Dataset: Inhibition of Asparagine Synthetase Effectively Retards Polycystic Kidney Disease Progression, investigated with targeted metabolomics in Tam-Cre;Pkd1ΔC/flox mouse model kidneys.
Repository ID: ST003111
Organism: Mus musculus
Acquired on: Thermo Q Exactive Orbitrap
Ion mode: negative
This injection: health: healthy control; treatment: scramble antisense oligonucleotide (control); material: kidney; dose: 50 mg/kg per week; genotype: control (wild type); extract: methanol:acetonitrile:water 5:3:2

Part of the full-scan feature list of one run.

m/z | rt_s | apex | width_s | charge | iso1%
415.146 | 40 | 4.8e5 | 1 | - | -
127.051 | 40 | 4.5e5 | 1 | - | -
299.136 | 40 | 4.2e5 | 1 | - | -
219.045 | 40 | 4.1e5 | 1 | - | -
171.103 | 40 | 4.0e5 | 2 | - | -
206.049 | 40 | 3.8e5 | 2 | - | -
155.046 | 40 | 3.6e5 | 2 | - | -
210.044 | 40 | 3.5e5 | 1 | - | -
146.082 | 40 | 3.2e5 | 1 | - | -
308.081 | 40 | 3.0e5 | 2 | - | -
317.147 | 40 | 3.0e5 | 2 | - | -
165.023 | 40 | 2.7e5 | 1 | - | -
311.110 | 40 | 2.5e5 | 1 | - | -
236.971 | 40 | 2.3e5 | 2 | - | -
100.040 | 40 | 1.5e5 | 2 | - | -
219.099 | 40 | 9.2e4 | 2 | - | -
271.004 | 40 | 6.8e5 | 2 | - | -
549.167 | 40 | 6.0e5 | 1 | - | -
226.083 | 40 | 3.8e5 | 1 | - | -
244.130 | 40 | 3.4e5 | 1 | - | -
189.088 | 40 | 3.1e5 | 2 | - | -
313.114 | 40 | 2.4e5 | 2 | - | -
86.025 | 40 | 2.4e5 | 6 | - | -
359.120 | 40 | 2.3e5 | 1 | - | -
320.075 | 40 | 1.9e5 | 1 | - | -
279.109 | 40 | 1.7e5 | 1 | - | -
92.025 | 40 | 1.1e5 | 19 | - | -
307.151 | 40 | 7.7e5 | 2 | - | -
403.556 | 40 | 6.9e5 | 1 | - | -
387.114 | 40 | 6.4e5 | 1 | - | -
266.070 | 40 | 5.8e5 | 1 | - | -
248.060 | 40 | 2.3e5 | 1 | - | -
85.004 | 40 | 2.1e5 | 31 | - | -
120.013 | 40 | 1.9e5 | 2 | - | -
99.020 | 40 | 1.9e5 | 4 | - | -
170.044 | 40 | 1.8e5 | 1 | - | -
109.041 | 40 | 1.6e5 | 3 | - | -
487.178 | 40 | 1.5e5 | 2 | - | -
159.066 | 40 | 3.3e5 | 1 | - | -
259.130 | 41 | 7.2e5 | 1 | - | -
358.114 | 41 | 7.1e5 | 2 | - | -
310.113 | 41 | 6.9e5 | 1 | - | -
296.135 | 41 | 6.6e5 | 1 | - | -
220.065 | 41 | 6.3e5 | 1 | - | -
307.027 | 41 | 5.6e5 | 5 | - | -
296.099 | 41 | 4.7e5 | 1 | - | -
259.119 | 41 | 4.1e5 | 2 | - | -
250.072 | 41 | 3.1e5 | 1 | - | -
205.035 | 41 | 7.3e5 | 2 | - | -
361.150 | 41 | 7.2e5 | 1 | - | -
239.059 | 41 | 7.0e5 | 1 | - | -
135.031 | 41 | 6.6e5 | 1 | - | -
137.036 | 41 | 6.3e5 | 1 | - | -
201.124 | 41 | 6.3e5 | 1 | - | -
445.078 | 41 | 6.2e5 | 1 | - | -
79.957 | 41 | 6.1e5 | 1 | - | -
233.078 | 41 | 6.1e5 | 1 | - | -
202.120 | 41 | 6.0e5 | 1 | - | -
254.104 | 41 | 5.6e5 | 2 | - | -
325.066 | 41 | 5.5e5 | 1 | - | -
115.040 | 41 | 5.5e5 | 1 | - | -
128.072 | 41 | 5.5e5 | 2 | - | -
220.083 | 41 | 5.5e5 | 2 | - | -
85.030 | 41 | 5.0e5 | 1 | - | -
121.030 | 41 | 4.9e5 | 1 | - | -
278.063 | 41 | 4.8e5 | 1 | - | -
349.002 | 41 | 4.5e5 | 1 | - | -
156.067 | 41 | 4.2e5 | 1 | - | -
153.031 | 41 | 3.9e5 | 1 | - | -
241.119 | 41 | 3.8e5 | 1 | - | -
228.088 | 41 | 3.8e5 | 2 | - | -
266.089 | 41 | 3.7e5 | 2 | - | -
194.049 | 41 | 3.6e5 | 1 | - | -
345.155 | 41 | 3.5e5 | 1 | - | -
165.056 | 41 | 3.3e5 | 2 | - | -
244.119 | 41 | 2.3e5 | 1 | - | -
280.078 | 41 | 7.8e5 | 1 | - | -
297.119 | 41 | 7.3e5 | 1 | - | -
165.076 | 41 | 6.4e5 | 2 | - | -
130.944 | 41 | 5.0e5 | 2 | - | -
344.073 | 41 | 3.3e5 | 1 | - | -
196.060 | 41 | 1.7e5 | 4 | - | -
328.078 | 41 | 5.8e5 | 1 | - | -
403.046 | 41 | 4.1e5 | 4 | - | -
540.103 | 41 | 4.1e5 | 1 | - | -
687.007 | 42 | 6.0e5 | 2 | - | -
410.081 | 42 | 4.6e5 | 1 | - | -
485.049 | 42 | 3.3e5 | 3 | - | -
656.997 | 42 | 2.3e5 | 2 | - | -
719.120 | 42 | 2.3e5 | 1 | - | -
560.977 | 42 | 2.1e5 | 1 | - | -
769.011 | 42 | 2.1e5 | 1 | - | -
170.043 | 42 | 1.9e5 | 3 | - | -
344.979 | 42 | 1.5e5 | 5 | - | -
70.338 | 42 | 1.3e5 | 2 | - | -
340.126 | 42 | 6.8e5 | 2 | 1 | 18
605.004 | 42 | 6.3e5 | 2 | - | -
783.026 | 42 | 6.1e5 | 1 | - | -
813.016 | 42 | 4.6e5 | 3 | - | -
473.110 | 42 | 3.9e5 | 5 | - | -
